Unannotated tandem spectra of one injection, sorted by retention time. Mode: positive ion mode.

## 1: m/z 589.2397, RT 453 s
<121.101, 117> / <175.073, 142>
<209.087, 103> / <231.112, 135>
<269.168, 117> / <273.179, 110>
<288.923, 119> / <298.920, 115>
<303.965, 99> / <330.897, 108>
<333.272, 126> / <335.186, 122>
<389.108, 126> / <397.209, 106>
<417.257, 110> / <423.348, 133>
<436.279, 112> / <439.260, 119>
<440.243, 115> / <499.135, 126>
<501.655, 135> / <505.283, 108>
<507.310, 999> / <508.314, 347>
<509.309, 162> / <562.994, 128>
<580.266, 126> / <589.247, 110>

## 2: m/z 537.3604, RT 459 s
<126.021, 15> / <158.961, 11>
<161.095, 25> / <173.073, 12>
<201.144, 11> / <209.147, 10>
<231.130, 51> / <235.120, 10>
<262.920, 11> / <281.105, 12>
<340.197, 12> / <346.191, 12>
<371.239, 11> / <398.193, 11>
<400.926, 13> / <449.235, 11>
<477.331, 125> / <477.459, 11>
<478.344, 23> / <479.338, 29>
<496.426, 13> / <505.782, 17>
<508.242, 11> / <521.210, 15>
<533.502, 11> / <533.913, 10>
<534.465, 11> / <537.355, 999>

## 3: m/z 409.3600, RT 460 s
<105.067, 310> / <108.085, 74>
<125.129, 78> / <140.940, 133>
<158.961, 65> / <164.006, 112>
<171.114, 95> / <182.110, 103>
<211.144, 82> / <217.152, 93>
<230.916, 85> / <240.923, 93>
<242.917, 70> / <243.171, 91>
<273.180, 103> / <278.282, 226>
<279.279, 137> / <281.172, 89>
<290.291, 110> / <295.191, 99>
<297.072, 108> / <300.108, 80>
<305.288, 70> / <339.191, 70>
<343.228, 101> / <350.944, 101>
<365.323, 82> / <409.354, 999>

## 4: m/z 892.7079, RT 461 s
<226.943, 60> / <226.969, 80>
<242.927, 46> / <243.936, 59>
<270.975, 47> / <336.913, 54>
<379.352, 55> / <395.788, 47>
<417.229, 47> / <417.929, 56>
<437.316, 56> / <439.312, 54>
<479.328, 56> / <535.069, 45>
<537.237, 48> / <537.356, 999>
<537.425, 85> / <538.360, 387>
<539.364, 110> / <540.365, 42>
<546.315, 42> / <554.861, 44>
<569.199, 45> / <570.225, 43>
<571.230, 62> / <629.234, 45>
<651.113, 52> / <663.814, 46>

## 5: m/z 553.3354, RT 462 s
<173.131, 45> / <192.112, 43>
<200.950, 52> / <202.967, 55>
<232.074, 60> / <236.152, 46>
<245.136, 48> / <261.105, 63>
<262.928, 48> / <280.970, 46>
<283.247, 48> / <288.932, 41>
<293.200, 43> / <323.930, 57>
<345.262, 45> / <351.263, 47>
<415.294, 45> / <439.312, 49>
<440.328, 42> / <466.980, 42>
<501.306, 45> / <507.210, 42>
<515.297, 43> / <532.235, 69>
<550.291, 50> / <551.265, 97>
<551.680, 46> / <553.333, 999>

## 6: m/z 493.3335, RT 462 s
<107.089, 29> / <108.058, 28>
<134.071, 30> / <158.960, 52>
<176.116, 91> / <187.074, 91>
<188.075, 28> / <191.112, 31>
<205.119, 39> / <219.179, 30>
<220.940, 96> / <284.205, 43>
<288.924, 60> / <297.235, 33>
<335.185, 32> / <340.199, 43>
<343.223, 28> / <345.237, 31>
<354.906, 32> / <363.343, 36>
<388.220, 28> / <409.096, 38>
<432.172, 31> / <449.362, 28>
<460.401, 37> / <465.845, 36>
<491.260, 30> / <493.333, 999>

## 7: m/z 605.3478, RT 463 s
<182.127, 150> / <200.952, 118>
<226.947, 133> / <243.937, 111>
<262.925, 186> / <262.957, 133>
<296.841, 121> / <300.193, 104>
<307.189, 99> / <321.204, 147>
<330.237, 113> / <330.892, 135>
<410.276, 140> / <443.851, 135>
<477.328, 121> / <478.342, 109>
<493.324, 133> / <537.359, 999>
<538.285, 130> / <538.357, 181>
<539.352, 118> / <541.467, 116>
<547.239, 186> / <563.230, 125>
<579.269, 109> / <603.276, 97>
<603.398, 111> / <603.555, 106>

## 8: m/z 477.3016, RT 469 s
<189.095, 79> / <217.188, 34>
<223.222, 53> / <224.141, 63>
<227.098, 49> / <235.115, 77>
<243.141, 80> / <246.261, 67>
<250.114, 31> / <311.230, 69>
<327.226, 52> / <327.702, 102>
<328.225, 43> / <329.141, 86>
<347.195, 70> / <349.188, 57>
<354.230, 90> / <363.285, 40>
<366.280, 37> / <367.183, 92>
<374.188, 53> / <414.065, 56>
<441.175, 49> / <457.288, 64>
<457.360, 86> / <462.341, 31>
<475.326, 182> / <477.296, 999>

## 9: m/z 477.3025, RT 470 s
<149.135, 212> / <162.997, 229>
<191.100, 198> / <191.105, 121>
<197.976, 145> / <200.091, 108>
<200.950, 108> / <202.052, 135>
<222.916, 168> / <239.118, 212>
<270.072, 151> / <271.139, 118>
<311.199, 124> / <311.234, 192>
<311.257, 202> / <327.224, 286>
<328.218, 111> / <344.201, 138>
<347.198, 111> / <355.232, 326>
<357.245, 131> / <407.238, 141>
<410.179, 114> / <417.318, 145>
<459.304, 151> / <475.323, 336>
<475.477, 198> / <477.299, 999>

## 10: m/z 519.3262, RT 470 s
<104.114, 98> / <105.069, 118>
<138.143, 67> / <199.109, 63>
<212.234, 76> / <235.143, 75>
<247.951, 62> / <259.156, 75>
<268.201, 83> / <289.172, 94>
<289.250, 86> / <297.156, 63>
<299.180, 70> / <313.869, 68>
<315.087, 67> / <321.168, 89>
<322.156, 62> / <328.244, 91>
<335.178, 66> / <339.212, 64>
<365.295, 63> / <384.819, 62>
<395.484, 82> / <432.298, 80>
<459.305, 107> / <479.343, 72>
<481.369, 86> / <519.326, 999>

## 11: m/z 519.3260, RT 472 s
<105.070, 96> / <135.082, 92>
<214.120, 73> / <216.096, 105>
<217.083, 101> / <249.982, 96>
<264.239, 81> / <268.220, 90>
<295.152, 83> / <317.206, 73>
<343.222, 92> / <347.194, 74>
<367.244, 80> / <375.282, 112>
<375.340, 80> / <378.202, 83>
<418.284, 73> / <429.333, 85>
<433.194, 94> / <477.327, 71>
<481.369, 999> / <481.430, 71>
<481.475, 83> / <482.375, 76>
<482.380, 172> / <503.236, 117>
<503.375, 71> / <517.353, 135>

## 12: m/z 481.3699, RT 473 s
<107.086, 26> / <121.099, 28>
<123.113, 30> / <137.129, 30>
<147.070, 32> / <176.119, 24>
<177.122, 42> / <188.112, 25>
<191.179, 29> / <201.163, 27>
<203.172, 26> / <219.174, 27>
<237.105, 25> / <251.128, 26>
<255.123, 35> / <325.205, 29>
<327.230, 52> / <328.239, 61>
<329.253, 26> / <349.207, 68>
<385.187, 25> / <441.372, 30>
<448.206, 27> / <462.343, 29>
<463.362, 54> / <465.347, 28>
<479.347, 68> / <481.364, 999>

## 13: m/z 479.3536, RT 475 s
<134.070, 28> / <135.119, 24>
<148.122, 31> / <173.089, 26>
<175.107, 77> / <176.118, 24>
<187.109, 53> / <246.153, 26>
<249.160, 28> / <252.134, 27>
<254.040, 30> / <255.171, 38>
<258.152, 40> / <298.211, 25>
<321.208, 24> / <327.226, 649>
<327.336, 25> / <327.754, 25>
<328.231, 174> / <329.239, 47>
<339.233, 27> / <349.202, 28>
<361.191, 26> / <461.337, 98>
<462.348, 31> / <463.348, 26>
<464.360, 24> / <479.347, 999>

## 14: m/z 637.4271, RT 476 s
<95.082, 144> / <162.108, 122>
<179.104, 108> / <186.109, 105>
<209.133, 108> / <219.119, 101>
<226.951, 120> / <253.141, 98>
<277.095, 122> / <291.150, 137>
<295.165, 297> / <296.876, 132>
<318.937, 127> / <325.209, 98>
<368.231, 113> / <394.240, 127>
<420.148, 129> / <435.200, 113>
<445.850, 105> / <483.362, 141>
<483.414, 129> / <499.260, 98>
<546.351, 120> / <573.865, 149>
<630.476, 125> / <635.473, 108>
<635.514, 115> / <637.424, 999>

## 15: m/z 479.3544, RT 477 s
<158.961, 19> / <161.096, 18>
<173.092, 37> / <175.110, 28>
<187.108, 43> / <188.119, 22>
<189.094, 25> / <191.103, 31>
<245.183, 21> / <255.170, 50>
<258.159, 46> / <298.225, 23>
<311.229, 24> / <318.659, 18>
<327.227, 504> / <328.231, 127>
<328.284, 27> / <329.241, 34>
<339.250, 27> / <339.279, 21>
<395.284, 22> / <402.258, 19>
<411.314, 19> / <414.278, 20>
<439.304, 19> / <461.337, 57>
<462.335, 28> / <479.350, 999>

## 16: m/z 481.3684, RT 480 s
<139.068, 59> / <157.080, 63>
<187.107, 95> / <190.789, 57>
<191.106, 134> / <206.943, 80>
<207.095, 70> / <225.042, 57>
<255.172, 102> / <258.160, 63>
<260.168, 83> / <264.171, 73>
<291.154, 60> / <295.083, 73>
<311.232, 77> / <312.238, 60>
<322.116, 80> / <322.370, 95>
<353.245, 77> / <354.338, 72>
<358.256, 66> / <365.309, 62>
<375.262, 82> / <423.288, 77>
<439.323, 136> / <461.337, 92>
<479.346, 465> / <481.364, 999>

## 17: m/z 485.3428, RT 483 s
<123.123, 244> / <135.118, 343>
<158.966, 204> / <180.069, 303>
<187.102, 229> / <189.121, 199>
<200.140, 219> / <209.076, 259>
<213.142, 268> / <220.932, 239>
<229.096, 219> / <283.171, 313>
<301.185, 244> / <329.212, 209>
<332.797, 214> / <341.229, 293>
<360.890, 229> / <365.244, 224>
<365.302, 199> / <377.223, 209>
<382.895, 229> / <403.314, 283>
<425.308, 204> / <464.349, 229>
<482.367, 676> / <482.435, 244>
<483.369, 348> / <485.339, 999>

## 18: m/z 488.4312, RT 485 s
<90.988, 127> / <123.118, 133>
<135.116, 104> / <186.900, 96>
<213.136, 118> / <213.156, 123>
<226.896, 112> / <288.920, 102>
<327.932, 93> / <333.822, 106>
<339.907, 133> / <357.127, 129>
<358.162, 102> / <361.045, 96>
<413.121, 102> / <426.319, 154>
<429.967, 104> / <447.293, 112>
<470.415, 108> / <483.664, 104>
<485.372, 145> / <485.460, 98>
<486.259, 108> / <486.338, 120>
<486.385, 96> / <486.419, 114>
<486.437, 201> / <488.426, 999>

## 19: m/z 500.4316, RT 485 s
<129.053, 187> / <151.109, 139>
<158.962, 367> / <161.129, 150>
<173.085, 116> / <183.059, 112>
<194.935, 143> / <200.143, 197>
<214.990, 207> / <216.183, 156>
<226.949, 296> / <227.956, 166>
<311.215, 200> / <318.142, 129>
<360.282, 153> / <363.895, 112>
<414.846, 126> / <430.252, 122>
<441.236, 122> / <446.246, 197>
<456.168, 139> / <481.373, 153>
<496.347, 112> / <497.345, 116>
<497.816, 258> / <498.300, 105>
<498.344, 204> / <500.426, 999>

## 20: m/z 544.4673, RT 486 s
<147.111, 544> / <158.965, 415>
<177.164, 455> / <194.934, 514>
<205.117, 573> / <228.073, 376>
<240.908, 346> / <276.158, 455>
<298.913, 445> / <327.229, 356>
<343.209, 485> / <344.919, 455>
<358.105, 346> / <392.869, 376>
<406.296, 415> / <407.275, 554>
<413.391, 485> / <438.360, 494>
<457.268, 435> / <465.141, 415>
<477.311, 385> / <479.361, 376>
<483.374, 425> / <511.360, 405>
<527.316, 999> / <540.898, 415>
<541.351, 534> / <542.454, 395>

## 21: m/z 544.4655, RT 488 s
<158.959, 142> / <200.115, 121>
<200.948, 196> / <204.958, 178>
<226.947, 157> / <228.175, 118>
<249.041, 151> / <254.905, 154>
<271.089, 139> / <304.927, 133>
<305.247, 115> / <323.116, 121>
<336.945, 145> / <339.294, 115>
<360.879, 121> / <362.870, 136>
<370.458, 145> / <372.360, 133>
<377.273, 136> / <450.291, 112>
<478.312, 139> / <480.352, 115>
<487.356, 148> / <501.268, 196>
<510.416, 118> / <510.569, 115>
<542.524, 106> / <544.463, 999>

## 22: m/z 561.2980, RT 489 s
<121.095, 130> / <123.117, 128>
<149.131, 146> / <160.123, 148>
<163.109, 128> / <177.165, 130>
<201.164, 231> / <207.173, 143>
<229.187, 137> / <236.169, 121>
<243.977, 132> / <246.183, 146>
<247.196, 132> / <269.231, 134>
<277.103, 137> / <310.262, 146>
<327.165, 123> / <337.162, 123>
<349.214, 116> / <352.902, 119>
<391.315, 137> / <405.346, 159>
<441.372, 186> / <445.361, 116>
<481.369, 999> / <482.368, 206>
<559.413, 300> / <561.298, 128>

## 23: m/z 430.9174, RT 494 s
<137.092, 86> / <149.129, 66>
<158.961, 198> / <183.113, 74>
<193.189, 143> / <204.972, 80>
<210.231, 75> / <226.948, 357>
<227.172, 75> / <229.202, 78>
<243.206, 77> / <279.203, 111>
<287.240, 232> / <294.864, 83>
<296.157, 69> / <317.089, 75>
<321.084, 75> / <327.226, 151>
<363.224, 229> / <367.346, 80>
<373.240, 85> / <379.212, 80>
<383.113, 74> / <386.956, 95>
<428.312, 74> / <428.337, 91>
<429.262, 999> / <429.326, 250>

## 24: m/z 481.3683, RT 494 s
<141.065, 159> / <148.952, 193>
<167.102, 201> / <193.086, 167>
<194.929, 244> / <195.115, 167>
<200.946, 227> / <237.176, 159>
<282.007, 193> / <293.205, 210>
<301.211, 231> / <303.171, 270>
<327.228, 257> / <328.231, 240>
<329.245, 999> / <330.243, 600>
<353.211, 150> / <365.175, 270>
<373.267, 171> / <420.246, 210>
<437.253, 176> / <439.315, 189>
<462.339, 167> / <463.351, 240>
<464.344, 227> / <467.192, 223>
<478.287, 206> / <479.357, 364>

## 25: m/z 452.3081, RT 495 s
<135.116, 133> / <183.100, 155>
<205.116, 202> / <235.173, 136>
<236.111, 102> / <273.121, 130>
<287.228, 192> / <332.285, 112>
<339.273, 140> / <341.251, 174>
<364.886, 223> / <374.267, 143>
<383.175, 105> / <383.242, 115>
<383.300, 152> / <385.192, 155>
<385.219, 195> / <388.300, 133>
<389.265, 146> / <413.218, 127>
<413.254, 192> / <435.332, 199>
<441.922, 143> / <449.303, 152>
<450.240, 217> / <450.304, 112>
<450.354, 121> / <452.306, 999>

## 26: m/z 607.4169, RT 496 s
<124.014, 73> / <160.970, 65>
<200.951, 228> / <215.139, 67>
<244.897, 62> / <256.082, 72>
<268.944, 75> / <273.213, 56>
<288.917, 61> / <320.842, 55>
<323.181, 81> / <325.138, 61>
<372.889, 68> / <375.231, 62>
<382.930, 61> / <401.298, 56>
<433.358, 54> / <437.299, 54>
<475.215, 83> / <479.341, 55>
<513.849, 81> / <515.361, 79>
<534.291, 59> / <537.355, 67>
<554.344, 59> / <605.391, 59>
<605.461, 59> / <607.413, 999>

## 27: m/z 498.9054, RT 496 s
<120.986, 145> / <158.962, 222>
<160.968, 125> / <169.084, 142>
<191.070, 100> / <192.937, 154>
<213.107, 105> / <221.000, 162>
<226.950, 999> / <227.941, 179>
<264.714, 125> / <285.181, 100>
<294.929, 159> / <298.236, 120>
<362.916, 125> / <365.309, 162>
<370.167, 125> / <371.247, 174>
<372.261, 137> / <389.238, 102>
<413.259, 142> / <431.169, 125>
<437.195, 125> / <439.265, 148>
<451.269, 176> / <496.241, 188>
<496.356, 111> / <497.325, 373>

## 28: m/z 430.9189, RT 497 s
<111.044, 169> / <121.025, 160>
<135.045, 149> / <158.963, 608>
<194.163, 144> / <197.131, 158>
<220.937, 149> / <224.997, 138>
<226.950, 999> / <227.175, 118>
<227.950, 132> / <229.953, 141>
<270.185, 189> / <301.134, 121>
<301.206, 191> / <303.213, 141>
<311.285, 124> / <343.166, 107>
<349.202, 169> / <365.305, 135>
<366.298, 118> / <375.312, 121>
<383.273, 135> / <399.315, 124>
<407.353, 96> / <416.254, 138>
<428.349, 371> / <429.266, 166>

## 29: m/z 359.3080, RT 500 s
<62.901, 100> / <96.089, 87>
<107.083, 97> / <109.108, 119>
<110.094, 84> / <121.104, 110>
<152.141, 87> / <163.152, 119>
<166.156, 158> / <167.162, 95>
<179.083, 78> / <180.177, 106>
<221.121, 89> / <222.048, 67>
<222.214, 113> / <280.215, 67>
<295.192, 72> / <301.210, 91>
<305.001, 71> / <314.348, 76>
<326.769, 87> / <331.169, 110>
<331.203, 93> / <331.310, 999>
<332.312, 416> / <333.259, 82>
<333.320, 119> / <357.161, 54>

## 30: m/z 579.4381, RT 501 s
<95.085, 93> / <101.944, 132>
<158.964, 138> / <159.115, 106>
<161.098, 120> / <165.048, 100>
<165.087, 85> / <170.111, 97>
<183.113, 112> / <185.133, 112>
<198.127, 120> / <200.952, 85>
<242.924, 89> / <243.147, 93>
<250.073, 100> / <252.180, 106>
<262.175, 91> / <264.180, 114>
<267.214, 102> / <277.228, 104>
<301.208, 999> / <302.207, 254>
<310.075, 122> / <325.134, 118>
<341.142, 97> / <359.331, 130>
<365.271, 91> / <477.248, 114>

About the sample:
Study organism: Scleractinia
MS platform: maXis
Preparation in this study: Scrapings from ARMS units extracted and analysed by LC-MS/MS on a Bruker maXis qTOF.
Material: ARMS unit scrapings
Method: maXis qTOF LC-MS
Setting: coral reef with pH gradient, Papua New Guinea
Data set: Papua New Guinea pH gradient ARMS
Keywords: marine, coral, ARMS
